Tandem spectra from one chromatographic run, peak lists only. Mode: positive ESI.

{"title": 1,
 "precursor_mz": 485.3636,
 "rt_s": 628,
 "mz_array": [113.064, 135.118, 141.065, 161.129, 165.089, 166.097, 166.967, 171.112, 175.112, 179.148, 187.039, 188.067, 189.124, 189.161, 197.115, 250.078, 287.150, 289.299, 292.122, 320.236, 321.280, 322.283, 335.212, 336.414, 339.226, 340.226, 357.232, 358.233, 433.280, 443.293, 448.093, 465.305, 472.878, 482.373, 483.345, 485.363],
 "intensity_array": [4, 5, 3, 4, 3, 3, 4, 3, 3, 3, 3, 5, 3, 4, 3, 3, 3, 3, 3, 3, 13, 9, 3, 3, 8, 3, 3, 3, 3, 3, 3, 3, 3, 5, 3, 100]}

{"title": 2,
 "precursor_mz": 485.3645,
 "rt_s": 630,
 "mz_array": [81.112, 101.856, 105.073, 119.083, 137.045, 147.121, 149.132, 159.111, 163.843, 180.208, 188.071, 213.084, 214.079, 217.192, 221.154, 223.101, 250.083, 258.183, 298.163, 321.219, 321.278, 322.281, 330.216, 339.221, 348.271, 357.241, 358.242, 375.267, 383.290, 398.311, 423.310, 476.086, 482.354, 483.313, 483.342, 485.365],
 "intensity_array": [3, 3, 3, 5, 3, 5, 4, 3, 3, 3, 3, 4, 3, 3, 4, 3, 4, 3, 3, 4, 22, 4, 4, 4, 4, 5, 4, 3, 3, 3, 3, 3, 3, 4, 3, 100]}

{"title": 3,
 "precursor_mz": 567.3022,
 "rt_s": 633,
 "mz_array": [103.040, 109.100, 118.094, 121.096, 131.090, 133.061, 133.148, 173.134, 191.136, 228.085, 228.146, 262.130, 275.221, 283.255, 298.249, 299.142, 321.246, 327.226, 339.216, 388.208, 389.204, 426.303, 437.277, 448.787, 479.254, 480.224, 494.266, 507.260, 508.293, 538.252, 539.365, 546.470, 547.014, 552.280, 565.379, 567.301],
 "intensity_array": [1, 1, 1, 2, 2, 1, 1, 1, 1, 1, 1, 1, 1, 2, 1, 1, 2, 2, 2, 3, 2, 1, 1, 1, 2, 2, 2, 2, 6, 1, 1, 1, 1, 1, 1, 100]}

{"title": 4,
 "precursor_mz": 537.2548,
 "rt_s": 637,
 "mz_array": [105.073, 116.079, 121.103, 124.080, 131.087, 133.100, 149.103, 152.053, 153.057, 163.148, 168.108, 184.784, 186.107, 210.058, 243.139, 247.166, 248.173, 249.189, 295.174, 303.237, 323.202, 339.238, 362.105, 412.725, 419.215, 437.119, 463.201, 477.218, 478.238, 519.237, 522.311, 523.230, 523.259, 535.276, 535.470, 537.254],
 "intensity_array": [4, 4, 4, 4, 4, 4, 4, 4, 4, 7, 4, 4, 4, 4, 4, 4, 4, 4, 5, 5, 4, 5, 5, 4, 4, 4, 6, 4, 13, 4, 4, 5, 4, 4, 5, 100]}

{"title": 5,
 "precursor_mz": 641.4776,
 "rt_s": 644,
 "mz_array": [109.104, 119.086, 121.102, 123.118, 135.120, 137.133, 141.124, 179.143, 181.103, 232.139, 246.229, 263.234, 281.249, 282.259, 299.263, 300.264, 310.283, 321.242, 322.257, 323.294, 323.335, 337.207, 339.192, 339.220, 341.208, 342.198, 343.225, 343.293, 344.227, 345.214, 345.239, 346.207, 346.239, 349.271, 563.270, 641.475],
 "intensity_array": [3, 4, 5, 4, 3, 4, 4, 5, 3, 4, 3, 3, 8, 4, 16, 4, 4, 11, 4, 4, 3, 4, 4, 4, 10, 4, 100, 6, 27, 8, 8, 3, 3, 8, 3, 3]}

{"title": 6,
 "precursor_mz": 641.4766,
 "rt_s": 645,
 "mz_array": [97.108, 99.043, 121.100, 133.087, 141.129, 144.075, 166.093, 171.108, 179.143, 236.158, 253.254, 263.234, 281.245, 299.256, 300.263, 321.238, 322.248, 323.296, 324.296, 327.232, 332.868, 340.203, 342.684, 343.224, 344.227, 345.198, 345.233, 347.181, 349.278, 359.217, 373.220, 375.200, 564.282, 565.284, 639.283, 639.374],
 "intensity_array": [4, 4, 5, 4, 6, 5, 4, 3, 5, 6, 6, 4, 6, 8, 5, 14, 8, 4, 4, 6, 3, 4, 4, 100, 25, 11, 6, 5, 11, 4, 5, 4, 6, 4, 4, 4]}

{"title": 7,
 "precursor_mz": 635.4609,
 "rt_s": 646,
 "mz_array": [111.067, 121.098, 140.056, 144.086, 199.148, 221.260, 238.097, 249.207, 253.255, 256.815, 321.241, 322.238, 327.235, 328.240, 333.235, 334.245, 335.123, 335.246, 336.131, 336.261, 337.210, 337.266, 338.213, 339.219, 339.268, 339.293, 355.216, 356.219, 371.113, 373.229, 374.237, 417.045, 633.357, 633.450, 633.464, 635.457],
 "intensity_array": [6, 6, 6, 6, 8, 6, 5, 6, 7, 6, 74, 14, 11, 9, 6, 6, 10, 11, 5, 9, 63, 7, 15, 9, 6, 6, 100, 24, 6, 55, 6, 6, 6, 9, 10, 31]}

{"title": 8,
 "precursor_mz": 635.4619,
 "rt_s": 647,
 "mz_array": [45.917, 124.085, 144.086, 166.092, 169.058, 170.055, 179.105, 180.103, 188.163, 191.061, 255.164, 266.152, 291.219, 299.263, 321.240, 322.247, 327.238, 333.241, 334.246, 335.255, 337.206, 337.266, 338.213, 340.287, 341.207, 348.178, 355.217, 355.283, 356.220, 359.200, 373.227, 374.232, 457.086, 580.428, 633.434, 635.465],
 "intensity_array": [8, 7, 10, 7, 7, 6, 6, 9, 7, 6, 7, 7, 10, 8, 55, 25, 12, 12, 9, 6, 48, 7, 8, 8, 7, 7, 100, 9, 20, 7, 45, 10, 7, 8, 11, 54]}

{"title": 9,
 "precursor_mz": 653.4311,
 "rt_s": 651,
 "mz_array": [133.089, 144.078, 176.988, 177.119, 179.142, 188.881, 215.055, 253.253, 271.088, 273.083, 297.100, 321.242, 321.297, 322.246, 327.234, 328.236, 337.200, 338.776, 343.218, 352.173, 353.185, 354.156, 355.215, 357.185, 357.197, 357.246, 358.750, 370.191, 371.191, 372.193, 373.189, 373.229, 374.193, 425.315, 651.511, 653.429],
 "intensity_array": [20, 20, 18, 30, 21, 19, 32, 19, 33, 18, 20, 89, 21, 25, 28, 21, 18, 18, 28, 18, 27, 19, 43, 32, 19, 28, 21, 18, 100, 25, 22, 21, 22, 20, 20, 40]}

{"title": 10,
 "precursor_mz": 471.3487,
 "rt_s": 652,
 "mz_array": [79.980, 115.034, 121.107, 131.091, 145.109, 147.118, 161.101, 173.075, 173.131, 177.118, 177.167, 178.051, 180.106, 183.034, 189.135, 189.168, 192.179, 196.092, 199.155, 207.164, 215.141, 233.145, 241.202, 245.120, 261.213, 265.086, 277.206, 296.987, 312.728, 321.273, 330.099, 335.241, 391.714, 468.315, 469.358, 471.348],
 "intensity_array": [6, 7, 7, 7, 6, 11, 7, 9, 9, 6, 15, 9, 7, 7, 7, 6, 7, 7, 6, 7, 6, 6, 6, 7, 8, 8, 6, 7, 6, 7, 6, 6, 7, 9, 6, 100]}

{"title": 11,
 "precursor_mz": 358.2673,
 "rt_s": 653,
 "mz_array": [95.084, 97.105, 98.976, 107.086, 109.099, 115.924, 117.068, 119.085, 121.101, 123.118, 133.104, 159.113, 160.987, 161.130, 163.115, 168.115, 175.150, 177.123, 177.161, 186.127, 187.153, 189.121, 189.165, 195.144, 198.126, 201.159, 206.198, 261.863, 285.258, 301.232, 321.278, 322.286, 335.231, 337.202, 355.204, 355.227],
 "intensity_array": [33, 14, 44, 12, 15, 11, 13, 11, 15, 17, 14, 13, 10, 18, 12, 20, 14, 14, 11, 11, 14, 42, 15, 14, 100, 15, 17, 11, 15, 15, 11, 12, 20, 16, 11, 18]}

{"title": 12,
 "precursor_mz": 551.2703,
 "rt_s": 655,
 "mz_array": [135.116, 407.225, 408.238, 421.203, 421.243, 422.244, 423.259, 424.262, 435.217, 436.226, 449.236, 450.240, 450.247, 451.252, 452.261, 463.207, 477.233, 478.238, 479.280, 494.236, 495.279, 495.358, 496.284, 497.278, 507.238, 508.244, 509.258, 522.265, 523.274, 524.275, 525.275, 535.240, 536.246, 537.248, 538.247, 551.269],
 "intensity_array": [2, 2, 3, 2, 3, 2, 3, 2, 4, 3, 5, 2, 2, 8, 2, 5, 3, 3, 2, 3, 14, 2, 7, 2, 3, 5, 2, 5, 44, 19, 4, 2, 7, 4, 2, 100]}

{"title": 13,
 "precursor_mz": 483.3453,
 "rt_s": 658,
 "mz_array": [93.071, 97.071, 111.039, 135.116, 149.099, 164.053, 165.091, 167.010, 175.144, 179.019, 179.136, 187.149, 188.160, 189.168, 193.146, 243.201, 252.263, 279.234, 283.067, 317.225, 319.259, 320.258, 321.274, 339.175, 357.274, 358.274, 360.260, 369.284, 376.334, 389.214, 397.274, 398.285, 480.324, 481.300, 481.367, 483.346],
 "intensity_array": [18, 16, 15, 15, 16, 20, 31, 18, 26, 16, 19, 17, 29, 18, 16, 17, 16, 25, 15, 16, 53, 25, 58, 23, 37, 16, 22, 17, 16, 15, 28, 27, 19, 27, 36, 100]}

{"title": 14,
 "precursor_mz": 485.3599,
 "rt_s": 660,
 "mz_array": [63.976, 95.016, 96.061, 97.063, 111.044, 117.066, 130.062, 133.095, 135.125, 163.140, 165.127, 174.099, 195.146, 198.122, 205.162, 240.088, 245.138, 257.231, 262.174, 277.301, 281.024, 317.254, 319.265, 321.221, 322.289, 322.987, 333.136, 345.127, 372.036, 404.083, 431.282, 456.266, 472.335, 482.343, 483.347, 485.361],
 "intensity_array": [12, 9, 10, 10, 11, 14, 13, 10, 12, 10, 9, 10, 9, 11, 12, 11, 10, 9, 10, 10, 9, 10, 14, 10, 14, 11, 13, 10, 10, 10, 10, 10, 10, 13, 41, 100]}

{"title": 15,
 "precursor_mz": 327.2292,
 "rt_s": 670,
 "mz_array": [95.082, 105.075, 107.085, 109.103, 111.012, 111.077, 115.076, 121.095, 124.089, 135.118, 135.951, 145.020, 147.114, 153.079, 172.009, 175.141, 175.992, 187.147, 211.098, 211.179, 212.139, 221.021, 227.069, 236.034, 241.164, 243.888, 245.889, 253.104, 269.084, 283.288, 285.121, 285.228, 285.272, 286.219, 324.195, 327.227],
 "intensity_array": [14, 11, 11, 16, 9, 11, 11, 10, 10, 9, 11, 12, 17, 10, 9, 10, 10, 12, 9, 9, 11, 10, 13, 12, 10, 10, 15, 12, 10, 12, 15, 10, 12, 10, 14, 100]}

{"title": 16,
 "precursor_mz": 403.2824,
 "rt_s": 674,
 "mz_array": [105.067, 107.050, 107.085, 116.973, 117.908, 123.081, 133.072, 133.099, 133.932, 134.938, 135.095, 139.079, 151.076, 151.100, 151.130, 152.082, 153.123, 155.070, 171.116, 172.116, 175.113, 191.110, 192.106, 203.101, 205.077, 205.121, 212.116, 267.169, 289.173, 299.133, 302.174, 303.178, 304.190, 330.334, 344.153, 400.304],
 "intensity_array": [7, 7, 13, 7, 7, 7, 9, 8, 16, 7, 8, 7, 100, 13, 9, 9, 12, 7, 7, 9, 7, 17, 21, 8, 7, 15, 7, 14, 7, 7, 7, 13, 10, 7, 7, 10]}

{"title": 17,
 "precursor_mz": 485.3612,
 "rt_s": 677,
 "mz_array": [105.073, 123.116, 127.038, 140.082, 146.071, 147.079, 147.987, 161.959, 177.085, 177.115, 180.106, 195.088, 195.168, 217.154, 262.183, 267.168, 283.231, 293.076, 295.245, 299.185, 318.272, 321.273, 326.213, 338.326, 355.199, 357.278, 364.650, 385.369, 400.168, 460.285, 463.178, 476.973, 483.265, 483.318, 483.472, 485.361],
 "intensity_array": [3, 4, 3, 3, 3, 3, 4, 4, 3, 5, 3, 3, 3, 5, 3, 4, 3, 3, 3, 3, 3, 4, 4, 5, 3, 3, 3, 3, 3, 3, 3, 3, 4, 5, 3, 100]}

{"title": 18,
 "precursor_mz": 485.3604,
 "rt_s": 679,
 "mz_array": [95.087, 110.107, 119.085, 125.096, 130.066, 143.071, 156.057, 163.148, 166.093, 177.162, 187.109, 189.075, 190.086, 196.113, 197.111, 206.951, 225.126, 235.917, 238.114, 239.155, 241.167, 283.073, 293.774, 347.205, 353.777, 358.153, 371.816, 383.455, 407.205, 426.300, 441.249, 454.152, 482.381, 483.333, 483.364, 485.361],
 "intensity_array": [6, 7, 7, 6, 6, 8, 6, 6, 7, 9, 7, 7, 7, 7, 6, 7, 6, 6, 6, 7, 6, 7, 6, 7, 6, 6, 7, 6, 6, 9, 6, 6, 11, 8, 10, 100]}

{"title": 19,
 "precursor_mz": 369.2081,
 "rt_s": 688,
 "mz_array": [70.953, 95.085, 97.993, 121.877, 124.088, 126.948, 131.003, 136.048, 145.022, 146.958, 147.079, 149.067, 151.032, 153.012, 166.160, 169.096, 172.118, 173.134, 177.052, 177.172, 185.177, 197.111, 198.974, 203.038, 205.048, 215.166, 216.980, 219.066, 241.263, 246.041, 253.059, 280.261, 281.113, 283.083, 327.248, 369.208],
 "intensity_array": [10, 8, 11, 11, 9, 9, 9, 9, 20, 9, 10, 9, 10, 9, 9, 9, 10, 9, 16, 10, 10, 8, 10, 9, 9, 10, 9, 9, 12, 9, 11, 11, 9, 10, 21, 100]}

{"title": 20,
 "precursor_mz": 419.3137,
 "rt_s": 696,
 "mz_array": [109.097, 123.118, 137.052, 137.096, 141.114, 149.095, 164.080, 165.090, 166.092, 176.144, 177.092, 187.114, 190.094, 199.013, 203.101, 205.116, 295.144, 357.314, 400.291],
 "intensity_array": [6, 3, 2, 12, 2, 3, 4, 100, 19, 2, 3, 2, 4, 2, 2, 3, 2, 2, 2]}

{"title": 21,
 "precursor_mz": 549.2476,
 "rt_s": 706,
 "mz_array": [244.871, 299.186, 405.202, 424.258, 433.214, 448.233, 461.204, 462.244, 463.209, 475.273, 476.223, 477.242, 477.265, 478.252, 490.233, 491.238, 492.205, 493.242, 494.216, 494.276, 495.262, 495.282, 506.226, 507.211, 520.205, 520.248, 521.253, 522.257, 523.267, 524.270, 525.273, 531.231, 538.195, 544.596, 547.400, 549.246],
 "intensity_array": [1, 1, 2, 1, 1, 1, 2, 1, 1, 1, 2, 1, 1, 2, 6, 2, 1, 1, 1, 1, 1, 1, 1, 1, 1, 1, 5, 2, 3, 1, 1, 1, 1, 1, 1, 100]}

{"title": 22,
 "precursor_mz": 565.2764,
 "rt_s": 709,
 "mz_array": [104.106, 125.133, 139.085, 151.075, 172.091, 173.124, 176.014, 177.112, 178.085, 181.947, 203.198, 210.110, 213.116, 219.166, 229.285, 245.154, 261.046, 294.201, 395.287, 412.667, 412.724, 447.216, 479.336, 505.259, 507.243, 508.234, 524.236, 533.250, 533.335, 534.262, 535.240, 535.372, 536.239, 562.137, 563.262, 565.278],
 "intensity_array": [4, 4, 4, 4, 6, 4, 4, 5, 4, 4, 4, 4, 6, 4, 5, 5, 4, 4, 4, 4, 4, 4, 4, 6, 7, 4, 4, 5, 4, 5, 4, 5, 4, 5, 4, 100]}

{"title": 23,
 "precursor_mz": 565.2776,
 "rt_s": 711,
 "mz_array": [80.885, 101.064, 104.108, 133.084, 161.056, 167.028, 167.090, 173.128, 177.010, 177.109, 185.011, 189.105, 276.200, 294.088, 296.199, 310.090, 311.193, 313.361, 325.137, 349.298, 353.049, 427.224, 457.148, 461.344, 468.407, 473.095, 500.138, 501.112, 505.255, 507.245, 522.398, 533.245, 547.322, 562.146, 563.241, 565.277],
 "intensity_array": [11, 9, 9, 9, 11, 9, 9, 17, 11, 8, 8, 13, 8, 10, 9, 9, 10, 9, 8, 8, 8, 9, 9, 9, 9, 9, 13, 12, 12, 17, 9, 8, 8, 10, 9, 100]}

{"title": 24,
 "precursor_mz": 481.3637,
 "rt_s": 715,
 "mz_array": [121.101, 125.106, 133.086, 138.092, 147.008, 147.111, 149.091, 150.092, 150.114, 151.931, 161.134, 165.069, 165.095, 166.090, 168.914, 196.075, 229.039, 235.018, 240.267, 256.130, 275.167, 308.112, 310.994, 314.188, 319.957, 334.243, 337.285, 356.306, 373.048, 393.307, 406.199, 435.255, 453.363, 465.006, 479.350, 481.362],
 "intensity_array": [15, 27, 14, 17, 14, 14, 86, 22, 20, 23, 14, 15, 18, 26, 15, 15, 16, 14, 16, 16, 17, 15, 15, 14, 15, 17, 14, 15, 14, 15, 17, 17, 27, 17, 15, 100]}

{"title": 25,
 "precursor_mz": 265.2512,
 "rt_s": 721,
 "mz_array": [48.947, 91.052, 93.068, 94.071, 95.086, 97.065, 97.102, 100.081, 100.974, 101.102, 105.066, 107.085, 108.092, 109.101, 111.082, 120.094, 121.099, 122.998, 123.120, 135.117, 136.137, 137.137, 147.118, 149.131, 150.131, 151.144, 165.166, 177.165, 191.175, 196.053, 204.105, 223.213, 224.089, 247.239, 248.242, 265.251],
 "intensity_array": [18, 35, 32, 19, 52, 17, 17, 20, 18, 18, 31, 95, 18, 33, 52, 19, 100, 22, 25, 98, 22, 17, 23, 82, 25, 18, 22, 17, 22, 17, 20, 17, 17, 41, 18, 36]}

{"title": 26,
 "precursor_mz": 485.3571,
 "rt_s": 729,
 "mz_array": [47.979, 53.998, 135.110, 141.087, 145.095, 149.100, 149.124, 151.009, 151.085, 159.009, 163.149, 165.088, 168.943, 187.066, 202.052, 227.202, 244.881, 265.245, 281.131, 283.255, 287.230, 311.117, 316.752, 320.228, 339.065, 342.287, 392.358, 409.365, 412.692, 422.959, 465.335, 466.295, 466.345, 481.242, 483.343, 485.358],
 "intensity_array": [3, 3, 6, 3, 3, 3, 4, 3, 4, 3, 3, 5, 4, 3, 3, 3, 4, 4, 3, 3, 4, 3, 4, 3, 3, 4, 3, 3, 4, 3, 4, 3, 5, 3, 13, 100]}

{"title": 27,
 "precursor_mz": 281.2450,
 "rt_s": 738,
 "mz_array": [93.058, 105.067, 106.065, 107.083, 109.109, 116.060, 118.961, 119.079, 119.942, 121.029, 121.108, 123.119, 132.976, 133.098, 133.832, 134.094, 135.112, 136.040, 148.889, 149.021, 154.063, 163.002, 164.140, 165.089, 174.028, 181.098, 189.871, 197.143, 202.116, 206.058, 210.127, 211.134, 212.137, 219.116, 221.074, 224.140],
 "intensity_array": [13, 10, 10, 11, 9, 10, 9, 16, 8, 8, 8, 10, 9, 8, 10, 100, 9, 8, 8, 34, 8, 8, 9, 9, 8, 8, 16, 10, 12, 9, 24, 25, 10, 8, 12, 9]}

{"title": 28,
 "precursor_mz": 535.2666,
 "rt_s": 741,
 "mz_array": [335.255, 433.207, 434.238, 447.216, 448.239, 448.264, 449.258, 461.237, 462.240, 463.284, 464.280, 465.294, 476.251, 477.257, 492.253, 493.264, 497.252, 506.225, 507.190, 507.270, 508.282, 520.251, 521.253, 535.267],
 "intensity_array": [1, 1, 1, 1, 1, 1, 1, 1, 1, 3, 2, 1, 4, 2, 1, 1, 1, 1, 1, 3, 1, 2, 1, 100]}

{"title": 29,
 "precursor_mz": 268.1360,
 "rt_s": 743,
 "mz_array": [149.155, 154.070, 170.005, 170.081, 182.088, 183.095, 189.086, 191.102, 192.101, 194.082, 196.095, 197.102, 202.095, 203.107, 204.109, 209.102, 212.113, 216.095, 217.091, 217.120, 221.082, 223.099, 224.108, 231.112, 238.125, 239.039, 239.146, 247.130],
 "intensity_array": [12, 12, 15, 14, 22, 15, 21, 12, 12, 23, 16, 17, 34, 18, 25, 57, 15, 24, 12, 28, 12, 23, 29, 19, 100, 14, 12, 12]}

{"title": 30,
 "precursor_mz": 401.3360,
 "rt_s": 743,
 "mz_array": [69.033, 92.998, 96.089, 97.024, 109.062, 111.082, 120.079, 121.065, 133.006, 133.095, 136.051, 136.989, 137.058, 138.061, 139.058, 139.105, 142.939, 149.093, 150.976, 151.070, 162.061, 163.073, 165.004, 165.089, 172.033, 175.147, 177.090, 177.136, 178.033, 178.091, 182.996, 185.067, 191.104, 287.124, 386.867, 399.821],
 "intensity_array": [2, 2, 2, 2, 4, 2, 4, 2, 2, 2, 2, 2, 100, 9, 4, 3, 3, 4, 2, 8, 2, 10, 2, 2, 3, 2, 30, 2, 3, 5, 2, 2, 15, 2, 2, 2]}

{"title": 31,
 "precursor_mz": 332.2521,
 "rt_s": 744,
 "mz_array": [72.052, 95.084, 105.072, 107.061, 107.081, 118.070, 118.841, 120.083, 123.117, 134.109, 135.116, 139.108, 141.125, 145.061, 147.117, 149.131, 151.116, 161.131, 169.128, 169.868, 178.167, 181.159, 183.165, 187.838, 197.922, 199.876, 208.124, 208.174, 212.954, 218.870, 245.223, 250.017, 253.252, 263.236, 299.247, 332.255],
 "intensity_array": [49, 91, 52, 55, 45, 89, 45, 48, 55, 55, 53, 50, 63, 54, 79, 45, 51, 51, 62, 47, 47, 98, 47, 48, 48, 45, 52, 56, 48, 100, 94, 54, 66, 97, 51, 84]}

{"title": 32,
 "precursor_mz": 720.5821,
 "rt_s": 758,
 "mz_array": [133.086, 144.074, 149.092, 163.112, 166.085, 175.125, 183.986, 184.070, 185.074, 198.044, 225.048, 237.161, 250.092, 292.133, 302.214, 321.224, 322.917, 331.167, 380.160, 391.266, 401.169, 405.324, 405.672, 407.337, 411.257, 429.274, 468.263, 513.610, 555.314, 626.032, 648.354, 658.431, 693.727, 717.508, 718.461, 720.578],
 "intensity_array": [8, 9, 9, 7, 7, 7, 7, 100, 11, 8, 8, 8, 8, 7, 8, 9, 8, 10, 9, 13, 11, 8, 10, 11, 11, 15, 8, 8, 7, 9, 8, 8, 8, 8, 10, 18]}

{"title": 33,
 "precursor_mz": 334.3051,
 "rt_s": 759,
 "mz_array": [64.926, 95.085, 98.057, 98.116, 105.069, 107.050, 108.078, 109.101, 121.099, 122.096, 123.096, 126.089, 127.060, 131.084, 135.082, 135.115, 137.128, 151.106, 151.123, 154.120, 166.119, 182.154, 208.165, 211.190, 219.200, 226.203, 228.126, 232.094, 261.219, 264.185, 264.228, 266.284, 292.294, 303.236, 332.296, 334.305],
 "intensity_array": [7, 11, 16, 6, 8, 11, 7, 14, 14, 7, 6, 8, 7, 10, 9, 9, 7, 8, 8, 10, 8, 7, 10, 6, 6, 7, 6, 6, 13, 7, 7, 10, 6, 7, 7, 100]}

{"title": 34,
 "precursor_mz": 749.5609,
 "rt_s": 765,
 "mz_array": [123.113, 135.112, 136.119, 149.133, 161.130, 173.127, 175.143, 181.125, 184.071, 188.103, 193.119, 199.147, 201.160, 203.180, 211.140, 215.173, 221.149, 229.193, 235.166, 243.206, 247.167, 249.180, 261.180, 275.196, 321.250, 339.263, 355.268, 357.273, 357.329, 358.277, 359.289, 417.163, 430.317, 562.122, 733.542, 747.449],
 "intensity_array": [5, 3, 2, 5, 5, 3, 3, 3, 7, 3, 3, 6, 3, 3, 4, 5, 4, 4, 3, 3, 5, 3, 3, 7, 5, 11, 4, 100, 6, 31, 3, 3, 2, 2, 3, 3]}

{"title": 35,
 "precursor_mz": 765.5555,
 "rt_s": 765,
 "mz_array": [107.085, 119.087, 133.099, 135.113, 149.126, 161.130, 167.109, 175.146, 201.162, 203.177, 209.148, 211.149, 215.177, 227.140, 229.194, 243.204, 244.214, 245.145, 247.168, 257.221, 261.177, 275.199, 309.254, 310.259, 337.251, 338.248, 339.269, 355.257, 356.261, 357.275, 358.276, 373.266, 374.274, 713.545, 729.540, 730.537],
 "intensity_array": [3, 3, 3, 4, 3, 4, 3, 3, 4, 2, 3, 2, 3, 3, 3, 5, 5, 5, 6, 3, 7, 3, 11, 3, 16, 3, 5, 40, 13, 100, 20, 10, 5, 3, 9, 7]}

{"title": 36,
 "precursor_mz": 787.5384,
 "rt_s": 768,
 "mz_array": [133.081, 145.047, 153.879, 184.071, 220.057, 232.125, 247.123, 250.041, 262.157, 295.131, 309.109, 309.248, 318.127, 338.251, 343.053, 353.133, 365.191, 374.264, 378.308, 378.746, 394.228, 395.249, 396.252, 401.902, 423.446, 433.378, 471.826, 533.241, 565.274, 642.299, 657.486, 677.405, 714.582, 784.063, 784.793, 787.543],
 "intensity_array": [9, 9, 9, 34, 11, 9, 10, 9, 10, 8, 9, 9, 8, 9, 8, 9, 8, 9, 9, 9, 8, 11, 10, 8, 9, 9, 8, 8, 9, 8, 9, 9, 8, 8, 10, 100]}

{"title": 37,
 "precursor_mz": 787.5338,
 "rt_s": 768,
 "mz_array": [123.114, 144.067, 150.125, 177.103, 180.126, 184.070, 199.117, 205.085, 208.136, 232.127, 251.129, 299.139, 310.255, 350.812, 355.260, 374.275, 381.274, 385.213, 395.254, 397.038, 403.932, 423.253, 436.432, 440.666, 454.060, 459.310, 470.716, 505.014, 559.771, 621.374, 622.291, 669.090, 714.016, 771.520, 784.407, 787.537],
 "intensity_array": [18, 17, 14, 13, 17, 20, 16, 14, 16, 19, 15, 14, 13, 15, 14, 15, 14, 13, 55, 14, 15, 16, 15, 18, 15, 14, 17, 20, 15, 15, 14, 15, 14, 17, 15, 100]}

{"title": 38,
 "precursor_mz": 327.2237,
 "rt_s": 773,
 "mz_array": [98.855, 98.964, 115.968, 126.060, 136.078, 137.126, 140.049, 149.106, 167.032, 171.118, 191.178, 196.952, 199.105, 208.007, 210.885, 215.886, 217.883, 221.099, 228.995, 230.874, 233.893, 238.884, 240.882, 243.866, 243.888, 244.885, 249.243, 251.104, 253.039, 259.073, 268.099, 287.140, 287.231, 312.177, 325.212, 327.225],
 "intensity_array": [8, 8, 9, 8, 7, 7, 11, 8, 8, 7, 9, 7, 7, 8, 13, 7, 9, 7, 7, 8, 7, 10, 10, 8, 7, 7, 7, 7, 7, 9, 7, 9, 8, 7, 13, 100]}

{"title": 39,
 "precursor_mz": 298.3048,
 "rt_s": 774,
 "mz_array": [82.088, 91.053, 102.092, 103.094, 107.083, 117.085, 117.956, 121.100, 122.104, 130.117, 131.097, 135.000, 135.110, 145.114, 158.182, 159.138, 163.145, 163.903, 173.011, 182.933, 184.884, 189.086, 191.181, 204.854, 204.874, 215.886, 216.889, 219.026, 228.114, 229.235, 244.975, 257.247, 263.239, 280.301, 282.119, 298.309],
 "intensity_array": [7, 5, 5, 5, 6, 6, 6, 7, 7, 7, 6, 5, 11, 6, 6, 6, 7, 7, 7, 6, 6, 6, 6, 6, 6, 7, 5, 5, 6, 5, 6, 6, 6, 6, 7, 100]}

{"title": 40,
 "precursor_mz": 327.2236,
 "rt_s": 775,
 "mz_array": [68.072, 99.973, 100.971, 111.079, 114.087, 123.109, 143.078, 149.126, 156.007, 165.947, 175.104, 184.893, 192.867, 211.112, 215.145, 215.881, 217.887, 226.867, 230.003, 233.891, 235.889, 238.867, 242.139, 256.135, 257.880, 263.903, 266.165, 267.887, 268.154, 271.232, 282.881, 306.813, 312.075, 325.187, 325.209, 327.224],
 "intensity_array": [10, 14, 13, 11, 11, 11, 10, 13, 12, 12, 17, 10, 12, 10, 16, 12, 14, 11, 13, 29, 13, 25, 12, 15, 11, 10, 13, 12, 13, 12, 14, 13, 13, 12, 23, 100]}

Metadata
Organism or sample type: Homo sapiens
Acquired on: maXis
Study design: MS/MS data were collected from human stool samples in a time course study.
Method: maXis instrument, MS/MS
Material: stool
Project: Human Stool Study from Human Stool
Tags: Human, Time Course, Stool
